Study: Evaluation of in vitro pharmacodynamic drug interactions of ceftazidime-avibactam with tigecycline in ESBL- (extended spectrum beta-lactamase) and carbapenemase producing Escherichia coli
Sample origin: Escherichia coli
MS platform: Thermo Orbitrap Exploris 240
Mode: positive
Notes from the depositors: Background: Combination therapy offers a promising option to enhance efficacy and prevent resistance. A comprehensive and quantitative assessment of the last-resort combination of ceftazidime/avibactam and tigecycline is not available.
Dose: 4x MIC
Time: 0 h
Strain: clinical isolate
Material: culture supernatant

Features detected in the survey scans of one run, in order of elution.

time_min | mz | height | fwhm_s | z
14.89 | 84.081 | 9.5e5 | 14 | 1
14.89 | 377.166 | 6.9e5 | 6 | 1
14.89 | 405.198 | 6.1e5 | 7 | 1
14.91 | 431.236 | 5.2e5 | 6 | -
14.92 | 445.313 | 6.5e5 | 7 | 1
14.92 | 513.272 | 5.5e5 | 11 | 2
14.94 | 86.096 | 4.7e6 | 18 | -
14.94 | 436.732 | 8.6e5 | 12 | 1
14.95 | 150.058 | 2.4e6 | 6 | -
14.95 | 289.162 | 7.1e5 | 6 | 1
14.97 | 261.155 | 9.5e5 | 6 | -
14.97 | 390.209 | 5.7e5 | 6 | 1
14.98 | 361.183 | 2.2e6 | 6 | 1
15.04 | 150.058 | 2.3e6 | 3 | -
15.04 | 333.176 | 5.2e5 | 6 | 1
15.06 | 147.113 | 4.5e6 | 6 | -
15.06 | 130.086 | 2.3e6 | 38 | -
15.06 | 74.060 | 9.0e5 | 17 | -
15.08 | 86.096 | 4.8e6 | 10 | -
15.08 | 166.086 | 4.7e6 | 42 | -
15.09 | 304.161 | 5.5e6 | 7 | 1
15.09 | 434.177 | 7.3e5 | 7 | 1
15.09 | 281.151 | 5.0e5 | 8 | -
15.11 | 187.107 | 1.5e6 | 7 | 1
15.11 | 84.081 | 8.6e5 | 19 | -
15.12 | 174.135 | 3.0e6 | 7 | 1
15.14 | 363.187 | 5.5e5 | 7 | 1
15.15 | 325.160 | 1.1e6 | 7 | 1
15.15 | 117.074 | 1.0e6 | 8 | -
15.17 | 391.182 | 7.3e5 | 7 | 1
15.18 | 555.288 | 6.7e5 | 10 | 2
15.20 | 290.145 | 7.7e5 | 6 | 1
15.22 | 194.649 | 1.0e6 | 8 | 2
15.23 | 86.096 | 5.0e6 | 10 | -
15.23 | 72.081 | 2.8e6 | 9 | -
15.23 | 732.352 | 7.9e5 | 20 | -
15.25 | 74.060 | 9.3e5 | 37 | -
15.26 | 488.571 | 6.8e5 | 23 | 3
15.29 | 146.129 | 2.2e6 | 7 | 1
15.29 | 473.344 | 1.4e6 | 8 | 1
15.29 | 732.853 | 5.5e5 | 23 | 2
15.32 | 118.086 | 3.6e6 | 95 | -
15.32 | 150.058 | 2.6e6 | 29 | -
15.32 | 120.065 | 2.0e6 | 22 | -
15.35 | 517.334 | 2.2e6 | 7 | 1
15.35 | 262.151 | 1.1e6 | 6 | 1
15.35 | 494.246 | 8.8e5 | 7 | 2
15.35 | 499.754 | 7.3e5 | 12 | 2
15.35 | 489.339 | 6.6e5 | 8 | 1
15.35 | 259.171 | 5.0e5 | 7 | 2
15.37 | 528.775 | 5.0e5 | 15 | 2
15.40 | 383.240 | 1.7e6 | 8 | 1
15.42 | 166.086 | 4.1e6 | 11 | -
15.42 | 436.714 | 8.9e5 | 12 | 2
15.42 | 433.229 | 6.2e5 | 8 | 1
15.43 | 234.145 | 3.3e6 | 6 | 1
15.43 | 84.081 | 6.3e5 | 12 | -
15.48 | 86.096 | 4.7e6 | 7 | -
15.48 | 72.081 | 2.7e6 | 10 | -
15.48 | 90.055 | 1.8e6 | 4 | -
15.49 | 462.256 | 1.7e6 | 10 | 2
15.49 | 555.264 | 6.9e5 | 15 | 3
15.52 | 703.018 | 6.9e5 | 24 | 3
15.54 | 215.648 | 1.3e6 | 7 | 2
15.54 | 416.298 | 1.1e6 | 10 | 1
15.54 | 381.224 | 1.0e6 | 8 | 1
15.55 | 147.113 | 3.5e6 | 8 | -
15.55 | 273.048 | 1.1e6 | 12 | 1
15.55 | 208.652 | 5.4e5 | 9 | 2
15.59 | 86.096 | 4.9e6 | 7 | -
15.60 | 547.290 | 8.1e5 | 11 | 2
15.63 | 293.135 | 6.3e5 | 8 | 1
15.65 | 130.086 | 1.7e6 | 124 | -
15.65 | 195.151 | 5.3e5 | 5 | -
15.66 | 86.096 | 4.8e6 | 7 | -
15.66 | 166.086 | 4.2e6 | 7 | -
15.66 | 120.065 | 2.0e6 | 17 | -
15.68 | 582.299 | 4.1e6 | 11 | 2
15.68 | 72.081 | 2.9e6 | 14 | -
15.68 | 186.136 | 2.9e6 | 4 | -
15.68 | 618.807 | 7.4e5 | 11 | 2
15.68 | 704.849 | 5.0e5 | 12 | 2
15.71 | 150.058 | 2.5e6 | 8 | -
15.73 | 147.113 | 3.3e6 | 12 | -
15.74 | 186.136 | 3.7e6 | 4 | 2
15.76 | 402.282 | 2.3e6 | 7 | 1
15.76 | 201.645 | 1.0e6 | 7 | 2
15.76 | 458.727 | 5.5e5 | 8 | 2
15.79 | 86.096 | 4.7e6 | 6 | -
15.79 | 166.086 | 4.3e6 | 8 | -
15.83 | 120.065 | 1.9e6 | 6 | -
15.85 | 72.081 | 2.7e6 | 4 | -
15.86 | 179.128 | 5.7e5 | 3 | -
15.89 | 86.096 | 5.5e6 | 7 | -
15.89 | 72.081 | 3.0e6 | 5 | -
15.89 | 150.058 | 2.5e6 | 10 | -
15.89 | 74.060 | 9.0e5 | 30 | -
15.89 | 106.050 | 6.2e5 | 54 | -
15.91 | 526.298 | 4.3e6 | 9 | 1
15.91 | 263.653 | 8.6e5 | 8 | 2
15.92 | 116.072 | 5.1e5 | 3 | -
15.94 | 120.065 | 2.0e6 | 13 | -
15.95 | 179.128 | 3.1e6 | 7 | 2
15.95 | 246.181 | 1.5e6 | 10 | 1
15.95 | 375.273 | 1.4e6 | 8 | -
15.95 | 396.258 | 6.1e5 | 7 | -
15.97 | 147.113 | 3.3e6 | 14 | -
15.97 | 72.081 | 3.0e6 | 4 | -
15.97 | 100.076 | 9.0e5 | 34 | 1
15.97 | 84.081 | 6.9e5 | 38 | -
15.98 | 86.096 | 5.0e6 | 9 | -
15.98 | 166.086 | 4.6e6 | 13 | -
15.98 | 90.055 | 2.1e6 | 43 | -
15.98 | 381.224 | 2.0e6 | 8 | 1
15.98 | 132.065 | 1.3e6 | 145 | -
15.98 | 461.308 | 6.1e5 | 8 | 1
16.03 | 70.065 | 3.3e6 | 10 | -
16.05 | 72.081 | 3.0e6 | 12 | -
16.05 | 250.657 | 6.1e5 | 6 | 2
16.09 | 120.065 | 1.9e6 | 9 | -
16.12 | 86.096 | 5.0e6 | 6 | -
16.12 | 147.113 | 2.7e6 | 6 | -
16.12 | 150.058 | 2.4e6 | 9 | -
16.12 | 90.055 | 1.8e6 | 8 | -
16.14 | 402.282 | 4.4e6 | 7 | 1
16.15 | 201.645 | 2.6e6 | 7 | 2
16.15 | 284.171 | 1.3e6 | 9 | 1
16.18 | 166.086 | 3.7e6 | 4 | -
16.18 | 234.061 | 2.5e6 | 7 | 1
16.18 | 146.045 | 1.1e6 | 7 | 1
16.18 | 216.050 | 7.2e5 | 8 | 1
16.20 | 192.086 | 4.9e5 | 19 | -
16.23 | 86.096 | 4.7e6 | 3 | -
16.23 | 70.065 | 3.2e6 | 5 | -
16.23 | 72.081 | 2.6e6 | 4 | -
16.25 | 674.838 | 7.4e5 | 17 | 2
16.25 | 461.308 | 6.3e5 | 9 | 1
16.26 | 147.113 | 2.6e6 | 12 | -
16.28 | 369.126 | 7.6e5 | 7 | 1
16.28 | 74.060 | 7.5e5 | 6 | -
16.29 | 120.065 | 1.7e6 | 6 | -
16.31 | 309.172 | 6.1e5 | 8 | 2
16.32 | 70.065 | 3.1e6 | 13 | -
16.34 | 118.086 | 3.2e6 | 12 | -
16.34 | 72.081 | 2.7e6 | 8 | -
16.34 | 388.291 | 8.5e5 | 9 | 1
16.34 | 433.229 | 7.5e5 | 6 | 1
16.37 | 229.148 | 5.1e5 | 7 | 2
16.38 | 156.592 | 1.0e6 | 6 | 2
16.40 | 312.177 | 4.2e6 | 7 | 1
16.46 | 147.113 | 2.6e6 | 21 | -
16.49 | 72.081 | 3.3e6 | 7 | -
16.49 | 447.235 | 3.0e6 | 7 | 1
16.51 | 166.086 | 4.4e6 | 17 | -
16.51 | 102.055 | 8.5e5 | 228 | -
16.52 | 70.065 | 3.5e6 | 19 | -
16.52 | 150.058 | 2.5e6 | 26 | -
16.52 | 104.070 | 2.0e6 | 36 | -
16.52 | 74.060 | 8.3e5 | 15 | 1
16.52 | 84.081 | 6.0e5 | 29 | -
16.54 | 86.096 | 5.4e6 | 27 | -
16.54 | 374.276 | 5.2e6 | 8 | 1
16.54 | 438.271 | 9.9e5 | 7 | -
16.57 | 90.055 | 2.0e6 | 48 | -
16.57 | 306.153 | 5.4e5 | 6 | 1
16.58 | 118.086 | 3.6e6 | 24 | -
16.58 | 120.065 | 2.0e6 | 33 | -
16.58 | 266.161 | 1.3e6 | 7 | 1
16.58 | 285.169 | 7.4e5 | 6 | -
16.62 | 413.214 | 1.4e6 | 6 | 1
16.62 | 207.111 | 5.4e5 | 7 | 2
16.65 | 153.033 | 1.8e6 | 4 | 1
16.68 | 110.009 | 4.5e6 | 12 | 1
16.68 | 152.036 | 1.9e6 | 12 | 1
16.68 | 223.989 | 1.6e6 | 10 | 1
16.68 | 128.019 | 1.4e6 | 11 | 1
16.68 | 169.046 | 9.1e5 | 12 | 1
16.68 | 111.009 | 5.7e5 | 11 | 1
16.69 | 241.999 | 1.7e6 | 9 | 1
16.69 | 265.015 | 1.6e6 | 10 | 1
16.69 | 123.040 | 1.1e6 | 7 | 1
16.71 | 337.969 | 5.2e5 | 9 | -
16.72 | 73.532 | 8.5e5 | 13 | -
16.72 | 94.045 | 6.1e5 | 12 | -
16.72 | 82.537 | 5.2e5 | 8 | -
16.83 | 86.096 | 5.3e6 | 17 | -
16.83 | 72.081 | 3.0e6 | 14 | -
16.84 | 84.081 | 5.1e5 | 8 | 1
16.88 | 150.058 | 2.2e6 | 4 | -
16.89 | 106.050 | 5.2e5 | 30 | -
16.91 | 120.065 | 1.9e6 | 9 | -
16.94 | 413.225 | 1.4e6 | 7 | 1
16.98 | 683.823 | 7.4e5 | 18 | 1
17.00 | 156.077 | 3.3e6 | 9 | 1
17.00 | 589.304 | 5.7e5 | 6 | 1
17.01 | 166.086 | 4.4e6 | 19 | -
17.01 | 72.081 | 3.0e6 | 14 | -
17.01 | 306.153 | 1.3e6 | 10 | -
17.01 | 567.335 | 6.4e5 | 6 | 1
17.01 | 322.127 | 5.8e5 | 10 | 1
